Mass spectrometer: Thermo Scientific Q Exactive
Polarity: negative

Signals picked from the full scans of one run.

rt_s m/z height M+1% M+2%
1071 776.509 6.9e5 - -
1071 769.023 6.8e5 - -
1071 728.022 4.8e5 - -
1071 210.000 3.1e5 - -
1071 847.032 3.0e5 - -
1071 858.010 9.5e5 - -
1071 788.490 9.0e5 - -
1071 144.024 5.4e5 - -
1071 594.961 4.7e5 - -
1071 551.454 2.1e5 - -
1071 895.018 1.5e6 - -
1071 106.041 9.3e5 - -
1071 870.492 4.3e5 - -
1071 878.477 2.9e5 - -
1072 469.361 4.5e5 - -
1072 702.492 3.7e5 - -
1072 825.496 3.1e5 - -
1072 910.992 8.6e5 - -
1072 305.227 7.4e5 - -
1072 73.029 4.4e5 - -
1072 387.318 4.1e5 - -
1072 759.968 3.7e5 - -
1072 906.999 3.2e5 - -
1072 837.478 3.0e5 - -
1072 923.472 2.9e5 - -
1072 828.990 1.5e6 33 -
1072 624.484 1.0e6 - -
1072 612.002 8.8e5 - -
1072 824.996 6.9e5 - -
1072 877.977 6.6e5 - -
1072 795.975 6.3e5 58 -
1072 583.482 5.1e5 - -
1072 815.019 4.7e5 - -
1072 783.995 4.6e5 69 -
1072 682.025 4.3e5 - -
1072 714.474 4.0e5 - -
1073 650.987 5.7e5 - -
1073 652.962 3.8e5 - -
1073 743.494 3.8e5 - -
1073 643.979 3.6e5 - -
1073 889.959 3.1e5 - -
1073 742.993 8.8e5 - -
1073 660.990 5.7e5 68 -
1073 444.991 4.8e5 - -
1073 942.940 4.7e5 - -
1073 488.005 3.5e5 - -
1073 804.464 3.1e5 - -
1073 183.014 2.8e5 - -
1073 305.197 1.7e6 7 -
1073 680.958 1.3e6 35 -
1073 631.969 1.1e6 - -
1073 852.952 9.6e5 39 -
1073 713.972 9.4e5 - -
1073 387.275 9.0e5 - -
1073 837.979 6.4e5 41 -
1073 701.992 6.2e5 - -
1073 718.468 5.6e5 - -
1073 766.954 5.0e5 - -
1073 666.984 4.8e5 - -
1073 570.960 4.4e5 - -
1073 721.959 4.3e5 - -
1073 763.462 3.9e5 71 -
1073 677.465 3.5e5 - -
1073 526.994 3.1e5 - -
1074 486.982 7.3e5 - -
1074 665.986 6.7e5 - -
1074 725.953 6.6e5 - -
1074 860.937 4.6e5 - -
1074 935.954 4.3e5 - -
1074 632.471 3.8e5 - -
1074 848.957 3.7e5 - -
1074 807.955 3.5e5 - -
1074 774.940 3.2e5 - -
1074 403.263 3.1e5 - -
1074 958.915 2.9e5 - -
1074 570.009 2.9e5 - -
1074 608.941 2.7e5 - -
1074 239.997 1.4e6 21 -
1074 568.985 1.4e6 19 -
1074 630.960 5.3e5 - -
1074 684.952 4.6e5 - -
1074 673.472 4.4e5 - -
1074 144.024 4.1e5 - -
1074 607.943 3.5e5 - -
1074 748.987 3.3e5 - -
1074 560.915 2.8e5 - -
1074 856.944 2.7e5 - -
1074 598.955 1.4e6 20 -
1074 540.970 1.1e6 - -
1074 606.998 9.7e5 - -
1074 868.925 5.5e5 - -
1074 729.945 5.1e5 - -
1074 502.956 4.8e5 - -
1074 643.950 4.7e5 - -
1074 639.956 4.6e5 70 -
1074 143.108 3.5e5 - -
1074 406.002 3.4e5 - -
1074 591.468 3.3e5 - -
1074 794.966 3.2e5 - -
1074 402.743 3.2e5 - -
1074 142.975 3.1e5 - -
1074 737.933 2.9e5 - -
1074 167.065 2.9e5 - -
1074 950.928 2.7e5 - -
1074 934.953 8.1e5 - -
1074 584.959 6.9e5 - -
1074 696.932 5.7e5 - -
1074 460.965 3.7e5 - -
1074 542.967 2.7e5 - -
1074 622.974 2.7e5 - -
1074 143.071 2.6e5 - -
1074 139.726 2.5e5 - -
1074 569.963 2.3e5 - -
1075 240.992 1.5e6 - -
1075 420.972 1.0e6 - -
1075 626.944 5.5e5 - -
1075 778.935 5.1e5 - -
1075 712.964 4.8e5 - -
1075 692.939 4.2e5 - -
1075 549.965 3.5e5 - -
1075 815.942 3.3e5 - -
1075 577.949 2.6e5 - -
1075 553.960 2.6e5 - -
1075 876.910 2.5e5 - -
1075 520.973 2.4e5 - -
1075 256.966 2.4e5 - -
1075 524.938 1.2e6 - -
1075 516.951 7.9e5 - -
1075 544.941 7.6e5 - -
1075 704.919 7.4e5 - -
1075 786.922 6.6e5 - -
1075 674.949 4.6e5 - -
1075 708.947 4.0e5 - -
1075 647.943 3.7e5 - -
1075 651.938 3.4e5 - -
1075 128.005 3.2e5 - -
1075 602.949 2.8e5 - -
1075 600.932 2.6e5 - -
1075 618.950 2.6e5 - -
1075 180.932 2.5e5 - -
1075 254.968 1.4e6 - -
1075 462.938 9.5e5 - -
1075 389.291 5.5e5 - -
1075 614.929 4.9e5 - -
1075 323.998 3.2e5 - -
1075 690.946 2.8e5 - -
1075 571.088 2.8e5 - -
1075 98.975 2.7e5 - -
1075 296.959 2.5e5 - -
1075 171.139 2.5e5 - -
1076 458.967 1.7e6 16 -
1076 391.108 1.1e6 21 -
1076 434.948 7.4e5 - -
1076 158.970 6.4e5 - -
1076 622.917 5.4e5 - -
1076 509.968 4.7e5 - -
1076 407.081 4.5e5 - -
1076 540.912 4.0e5 - -
1076 733.939 3.7e5 - -
1076 404.979 3.6e5 - -
1076 592.968 3.0e5 - -
1076 532.925 2.8e5 - -
1076 646.934 2.8e5 - -
1076 420.954 2.6e5 - -
1076 556.944 2.3e5 - -
1076 561.947 2.3e5 - -
1076 756.951 2.2e5 - -
1076 380.935 1.4e6 - -
1076 223.124 1.3e6 - -
1076 548.957 5.7e5 - -
1076 114.980 4.9e5 - -
1076 240.973 4.2e5 - -
1076 474.940 4.0e5 - -
1076 555.113 3.7e5 - -
1076 265.075 3.1e5 - -
1076 520.945 3.0e5 - -
1076 255.233 3.0e5 - -
1076 666.961 2.8e5 - -
1076 772.928 2.7e5 - -
1076 642.917 2.6e5 - -
1076 526.937 2.6e5 - -
1076 321.177 2.6e5 - -
1076 638.890 2.2e5 - -
1076 100.010 4.3e5 - -
1076 120.017 4.0e5 - -
1076 728.937 3.1e5 - -
1076 564.931 2.8e5 - -
1076 592.946 2.8e5 - -
1076 156.005 2.7e5 - -
1076 201.025 2.3e5 - -
1077 294.961 1.2e6 - -
1077 157.052 1.0e6 - -
1077 194.946 9.1e5 - -
1077 122.022 6.8e5 - -
1077 473.111 6.2e5 - -
1077 156.001 4.5e5 - -
1077 329.988 4.0e5 22 -
1077 396.909 3.8e5 - -
1077 236.065 3.5e5 - -
1077 489.085 3.3e5 - -
1077 99.038 2.9e5 - -
1077 181.086 2.7e5 - -
1077 243.075 9.4e5 - -
1077 158.995 6.4e5 - -
1077 197.049 6.3e5 - -
1077 280.985 4.9e5 - -
1077 352.946 4.4e5 - -
1077 180.038 4.2e5 - -
1077 213.086 3.8e5 - -
1077 392.938 3.3e5 - -
1077 225.994 2.8e5 - -
1077 298.932 1.6e6 - -
1077 255.108 1.1e6 - -
1077 131.083 1.1e6 - -
1077 176.984 1.0e6 - -
1077 442.935 9.5e5 - -
1077 276.950 9.1e5 - -
1077 302.948 8.5e5 - -
1077 384.951 7.0e5 - -
1077 337.111 4.6e5 - -
1077 283.133 3.3e5 - -
1077 510.943 2.9e5 - -
1077 400.925 2.5e5 - -
1077 299.006 2.5e5 - -
1077 179.976 2.4e5 - -
1077 482.928 2.4e5 - -
